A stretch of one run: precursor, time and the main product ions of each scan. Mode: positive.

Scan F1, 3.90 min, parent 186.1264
98.9662 5
99.0593 5
127.0884 6
128.1044 6
145.1037 31
163.1142 100
163.9682 5
164.1102 6
168.1128 8
181.0984 4
181.1208 10
186.1296 35

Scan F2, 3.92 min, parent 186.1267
97.0348 9
114.9708 7
127.0934 14
145.1049 38
163.1147 100
181.1380 7
186.1305 66

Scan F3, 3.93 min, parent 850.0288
129.1031 23
163.0604 19
226.1086 20
228.1182 55
300.7384 25
329.2171 19
413.1640 32
465.8484 19
661.0696 27
808.0047 100
809.0022 36
809.9977 36
846.8339 50
850.0364 64

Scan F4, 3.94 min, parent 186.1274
102.0363 8
125.0983 10
127.0956 11
142.0831 7
145.1049 38
145.9272 10
146.1038 12
163.1145 100
163.9617 6
164.1173 19
165.1071 5
181.1231 18
181.9838 7
186.1290 56

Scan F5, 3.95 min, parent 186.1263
99.0591 10
114.9688 9
127.0957 10
128.0984 15
143.1043 10
145.1045 60
163.1149 95
163.1541 5
164.1078 10
181.1275 24
186.1296 100

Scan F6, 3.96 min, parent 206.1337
170.1251 35
186.0222 31
188.1238 100
189.1323 28

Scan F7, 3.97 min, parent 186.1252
89.0404 6
99.0606 8
121.0805 9
124.0723 9
127.0919 15
145.1035 27
146.1122 8
158.0953 10
163.1147 100
181.1255 13

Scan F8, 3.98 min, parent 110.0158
86.7676 4
88.5096 7
90.0070 6
98.4557 6
98.5107 100
99.4549 7
104.6247 10

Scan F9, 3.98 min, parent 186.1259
98.9840 6
105.0550 7
121.0685 6
127.0922 7
145.1052 33
145.1336 6
146.1064 23
163.1128 100
163.1395 8
163.9667 5
164.0914 6
167.1418 6
181.1250 10
186.1279 46

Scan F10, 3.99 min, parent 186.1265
89.0425 14
99.0617 17
109.0869 13
127.1001 15
128.0945 12
140.0569 17
144.0576 11
145.1011 56
145.9295 14
163.1159 100
165.1208 11
168.1039 17
181.1454 17
186.1302 85

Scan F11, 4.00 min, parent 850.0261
226.0997 14
228.1238 41
254.1764 25
299.9479 23
300.7476 17
340.8883 19
471.9557 20
503.8802 14
525.8378 16
652.7595 27
808.0026 100
808.7914 21
809.9943 18
834.1070 27

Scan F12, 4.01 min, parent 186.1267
101.0393 5
103.0551 6
112.0826 5
122.0641 5
127.0908 5
130.1195 7
145.1033 48
163.1146 100
164.1411 8
175.0533 11
181.1250 23
186.1294 67

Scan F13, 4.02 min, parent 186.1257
89.0452 15
99.0615 18
105.9353 18
127.0913 22
131.9385 11
145.1069 65
146.1063 15
163.1139 100
163.9370 12
164.1193 27
168.1055 16
180.9805 15
181.1313 16
181.9535 11

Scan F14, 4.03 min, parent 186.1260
99.0599 63
118.9677 22
144.9905 12
145.1054 80
145.9568 26
162.9958 35
163.1120 100
169.9860 16
186.1248 57

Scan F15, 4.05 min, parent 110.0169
87.1377 4
88.0262 17
89.0070 16
89.5070 100
98.5094 97
110.0187 12

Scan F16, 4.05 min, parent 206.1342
102.0513 5
146.9955 6
188.1282 12
206.1371 100

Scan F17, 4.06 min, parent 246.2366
80.9375 72
187.0455 32
227.0707 95
227.1822 100
228.1922 82
230.1498 82
235.9358 23

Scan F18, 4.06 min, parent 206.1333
76.0671 37
103.0728 34
130.0858 23
158.1108 16
170.1171 47
188.1271 100

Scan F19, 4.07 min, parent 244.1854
174.1337 20
184.0754 9
226.1794 100
227.1845 20
227.2238 13

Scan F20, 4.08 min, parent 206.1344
80.9561 28
102.0663 25
163.9404 36
170.1172 74
172.0395 43
188.1238 100

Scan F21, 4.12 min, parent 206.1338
178.1136 9
188.1291 13
189.7910 4
206.1360 100

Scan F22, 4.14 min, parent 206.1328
76.0740 63
102.0551 100
124.0757 35
188.0186 89
188.1254 77

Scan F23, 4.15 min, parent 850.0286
167.0342 21
226.1065 16
228.1203 26
229.1238 18
244.0927 12
245.1438 12
289.1262 17
395.2402 22
396.7295 15
487.8427 16
491.2873 15
663.2781 13
738.7086 19
807.9876 100

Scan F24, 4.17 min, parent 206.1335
76.0753 9
80.9477 15
144.9922 8
171.1214 10
188.1247 38
206.1370 100

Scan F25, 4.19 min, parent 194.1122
135.0432 62
136.0446 35
136.0615 61
140.9097 84
152.0809 82
154.9687 81
175.0991 78
177.1163 100

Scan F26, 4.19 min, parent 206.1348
76.0732 6
126.1116 6
144.0000 8
144.1097 5
159.9541 4
170.1131 5
188.1307 13
189.1300 6
206.1368 100

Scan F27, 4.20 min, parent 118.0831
76.9477 7
91.0532 17
118.0851 100

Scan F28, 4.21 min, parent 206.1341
167.0119 29
170.1189 19
171.1265 35
175.1182 44
188.1285 100

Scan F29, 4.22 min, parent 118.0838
99.0441 10
118.0849 100

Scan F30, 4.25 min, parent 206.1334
76.0732 11
169.1018 9
178.9532 6
189.1328 5
206.1368 100

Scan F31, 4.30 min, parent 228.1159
182.9632 50
186.9545 96
197.8989 100
200.9706 73
208.0648 76

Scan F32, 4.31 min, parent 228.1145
121.1021 79
141.9566 60
145.9287 100
158.9718 100
166.0275 22
186.9528 79

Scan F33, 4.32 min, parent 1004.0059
102.0554 24
198.1255 26
226.1196 26
250.8125 25
320.9394 22
498.7527 21
575.0878 22
602.7341 21
634.9780 27
706.9321 21
921.9987 23
943.9949 100
944.9949 82
996.5009 25

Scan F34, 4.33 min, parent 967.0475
299.9262 8
570.9573 9
589.1045 7
677.9720 9
683.9296 8
690.6944 9
789.9871 18
922.0103 100
922.0801 18
922.9418 7
923.0157 52
923.0834 9
929.9609 8
930.9541 9

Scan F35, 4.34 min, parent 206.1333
76.0737 95
82.9429 73
124.0773 86
170.1216 100
188.1251 82

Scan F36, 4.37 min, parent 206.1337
84.0446 6
170.1151 22
175.1112 9
182.9513 5
188.1207 6
189.1298 9
206.1369 100

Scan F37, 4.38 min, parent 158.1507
103.0971 10
106.9903 8
114.9702 11
128.9497 12
130.0891 4
148.9687 2
158.1519 100

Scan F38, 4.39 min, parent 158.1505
106.9899 10
121.0280 6
158.1524 100

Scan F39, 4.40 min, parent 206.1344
76.0740 9
102.0787 4
103.0771 8
158.1178 7
176.0613 10
188.1315 23
206.1372 100

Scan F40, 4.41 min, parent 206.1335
76.0791 12
102.0559 100
128.0842 17
170.1202 27

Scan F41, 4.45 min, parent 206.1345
102.0558 100
126.0913 50
164.0788 47
170.1149 87
188.1308 58

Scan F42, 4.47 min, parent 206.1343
169.9958 5
170.1130 20
171.1200 8
171.9713 4
188.1281 19
206.1371 100

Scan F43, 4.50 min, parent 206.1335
103.0777 67
121.9472 58
125.9858 44
148.1068 48
170.1140 100
180.0143 31
188.1248 50

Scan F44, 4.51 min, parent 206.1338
102.0518 100
149.0508 36
188.1230 58

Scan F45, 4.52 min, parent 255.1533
110.0658 7
137.0934 9
149.1268 8
191.1463 21
194.9664 9
195.1374 100
196.1372 8
197.1755 9
213.9891 7
219.2089 9
231.8605 6
236.2517 9
238.1508 8

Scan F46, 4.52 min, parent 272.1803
83.0186 21
151.1112 14
168.9773 23
195.1107 15
195.1336 36
253.1823 19
255.1150 13
255.1573 100
256.1670 15
256.1935 24
259.1313 23

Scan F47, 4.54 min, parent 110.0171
90.0048 100
96.0065 38
99.0105 46
110.0186 29

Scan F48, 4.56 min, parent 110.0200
99.0138 100

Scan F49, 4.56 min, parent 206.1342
188.1315 100

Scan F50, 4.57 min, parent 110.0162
77.9958 40
82.9927 24
87.0032 100
110.0196 60

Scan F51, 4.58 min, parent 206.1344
165.0855 5
188.1291 12
206.1343 100

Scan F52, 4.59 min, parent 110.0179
77.9969 15
89.5061 60
90.5253 15
98.5114 100
110.0191 30

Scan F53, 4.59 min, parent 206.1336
76.0807 56
147.0688 59
170.1208 74
188.1290 100
194.9160 18

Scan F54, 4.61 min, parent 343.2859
140.0588 21
176.9997 19
228.1205 12
240.2325 100
240.9325 6
241.2328 29
245.0972 4
268.0596 6
279.1457 16
305.0035 18
326.0176 19

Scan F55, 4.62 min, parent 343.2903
115.9579 11
140.0675 11
217.0440 18
227.0284 10
240.2316 100
241.2331 12
256.9965 15
258.8863 14
285.8409 9
292.0248 9
312.0116 18
325.1801 10
331.2254 12
343.2940 48

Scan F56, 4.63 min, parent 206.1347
95.0487 11
102.0580 12
103.0721 12
170.1175 24
188.1288 11
206.1362 100

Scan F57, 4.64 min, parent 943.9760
295.1199 37
311.7702 26
326.0034 26
351.2511 32
352.6821 27
457.2405 28
546.2413 29
550.9208 28
590.2596 40
690.7533 28
703.6063 32
740.7949 38
799.3209 35
898.7130 100

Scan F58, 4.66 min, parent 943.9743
170.0861 15
237.0565 13
239.1100 15
336.1758 12
447.2152 19
511.6915 20
523.2194 15
661.3755 16
675.3823 15
748.8187 15
794.7122 13
807.6813 13
861.8029 29
943.9772 100

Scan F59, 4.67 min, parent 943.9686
173.1345 100
204.0796 83
296.1921 55
346.1965 38
369.1845 42
382.2094 58
515.1617 48
529.2510 45
620.2930 43
626.6714 39
697.8330 66
746.3526 48
811.9959 51
916.4720 41

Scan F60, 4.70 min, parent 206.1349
113.0730 2
114.0551 11
170.1133 8
188.1287 13
206.1376 100

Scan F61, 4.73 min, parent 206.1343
96.0524 9
102.0534 11
102.0703 15
129.0743 11
148.0920 9
188.1275 13
188.1472 10
206.1367 100

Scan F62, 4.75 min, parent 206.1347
76.0745 10
102.0527 5
160.9915 3
166.0787 6
170.1214 5
171.1203 7
180.1268 7
188.1229 10
206.1354 100

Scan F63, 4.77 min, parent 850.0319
228.1253 25
237.1267 20
314.0583 18
348.7692 20
364.8161 21
493.3463 25
546.9170 18
563.9509 26
602.1171 29
604.8776 18
808.0049 100
808.9891 44
816.4638 53
850.0386 21

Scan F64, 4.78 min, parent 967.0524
126.0533 8
213.0593 7
235.1350 6
247.0058 7
437.8518 7
454.9377 7
677.9753 10
789.9823 7
799.0557 14
854.3443 7
865.7250 15
880.1024 12
922.0076 100
922.9908 14

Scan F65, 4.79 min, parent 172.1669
78.9994 10
88.0739 16
90.9033 12
120.0210 20
125.9867 12
131.9230 7
131.9947 25
149.9374 8
172.1674 100

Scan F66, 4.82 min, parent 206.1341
163.9675 5
183.0190 6
206.1366 100

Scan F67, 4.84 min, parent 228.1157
128.9479 100
187.1672 85
204.9640 77

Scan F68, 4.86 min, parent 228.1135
135.0945 11
144.9579 7
151.9152 7
197.0645 6
228.1166 100

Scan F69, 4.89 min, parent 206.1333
95.0439 12
102.0544 67
163.9849 48
170.1187 100
175.1203 56
187.0320 29
187.0803 43
188.1246 87
189.1009 16

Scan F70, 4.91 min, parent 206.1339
102.0602 37
125.9821 25
165.0768 23
170.1148 61
188.1337 100

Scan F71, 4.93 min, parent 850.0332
162.0490 22
257.1332 21
320.0131 19
341.9972 18
413.8908 19
456.7491 18
487.1477 26
523.3135 20
657.2423 23
683.0279 30
700.6012 18
808.0081 100
809.0057 21
835.7578 44

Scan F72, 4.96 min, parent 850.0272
240.1397 26
370.8108 26
372.9908 33
472.9316 21
488.2060 25
508.2330 18
523.9421 17
749.8675 27
750.5117 17
789.9852 17
807.0858 19
807.4205 19
807.9929 100
809.0128 31

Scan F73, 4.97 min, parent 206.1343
76.0733 17
189.0850 11
206.1378 100

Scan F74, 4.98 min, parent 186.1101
97.9625 20
121.1008 18
158.1201 15
163.1140 40
163.9327 15
169.1900 4
180.0233 13
181.9523 14
186.1139 100

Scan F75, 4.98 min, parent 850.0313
228.1197 32
268.9934 34
313.1617 29
338.2449 21
509.9134 23
589.8469 30
594.0427 20
708.0552 21
710.4462 25
808.0016 100
809.0135 31
810.0808 30
848.1236 30
850.0328 44

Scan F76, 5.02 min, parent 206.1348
102.0539 100
103.0766 57
188.1226 46

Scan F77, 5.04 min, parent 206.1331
112.0730 4
170.1248 35
188.1292 100

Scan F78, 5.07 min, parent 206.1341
143.1324 89
188.1278 100

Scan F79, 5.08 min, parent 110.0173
89.5049 65
90.5091 5
98.5124 49
107.5146 12
110.0200 100

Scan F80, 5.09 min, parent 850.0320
140.0648 25
197.9448 27
199.1861 25
431.9416 23
441.1211 19
441.9941 27
564.9526 29
663.9286 22
742.3950 22
808.0015 100
829.9642 34
837.4156 21
846.0090 48
850.0283 45

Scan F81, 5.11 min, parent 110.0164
89.5065 52
90.5044 13
91.2250 18
98.3520 10
98.5119 100
99.0117 34
99.4687 5
108.5161 22
110.0195 42

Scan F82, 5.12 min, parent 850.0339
184.0737 15
228.1177 17
297.9278 13
320.8882 13
396.1893 20
543.9441 12
554.6685 15
559.0323 11
580.1001 14
586.5709 12
659.5908 11
768.0074 15
789.0474 15
808.0061 100

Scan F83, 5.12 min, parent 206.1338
170.1170 13
188.1284 14
206.1368 100

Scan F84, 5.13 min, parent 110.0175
89.5089 27
90.0053 22
98.5127 100
98.5640 6
110.0165 35

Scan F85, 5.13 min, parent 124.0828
123.0979 17
123.3788 10
123.6478 5
124.0378 29
124.0852 100

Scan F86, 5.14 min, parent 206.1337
76.0766 14
95.0461 5
143.9869 5
166.0965 9
170.1205 26
188.1303 43
189.1223 15
206.1346 100

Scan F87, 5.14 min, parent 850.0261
190.0230 28
226.1035 33
228.1241 52
239.0676 27
241.1435 26
384.7300 27
438.9641 28
451.9470 30
583.9644 29
641.7280 26
719.5584 31
807.9285 28
808.0107 100
809.0085 47

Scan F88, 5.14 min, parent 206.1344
131.0711 5
170.1176 19
188.1297 23
189.0957 5
206.1381 100

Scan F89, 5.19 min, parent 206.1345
155.0936 7
155.1085 6
170.1232 12
188.1239 17
206.1382 100

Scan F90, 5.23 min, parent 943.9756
102.0532 27
183.1533 21
326.8820 27
341.8695 28
424.1909 25
434.9773 23
551.0490 22
648.3721 28
813.1725 26
814.9672 22
870.8395 22
920.5811 34
920.8373 24
943.9846 100

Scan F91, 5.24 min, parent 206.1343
102.0525 8
103.9719 7
120.0783 9
183.0066 8
183.1106 2
185.1132 12
187.2140 4
188.1212 27
206.1349 100

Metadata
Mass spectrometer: maXis
Run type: blank
Data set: skin swabs
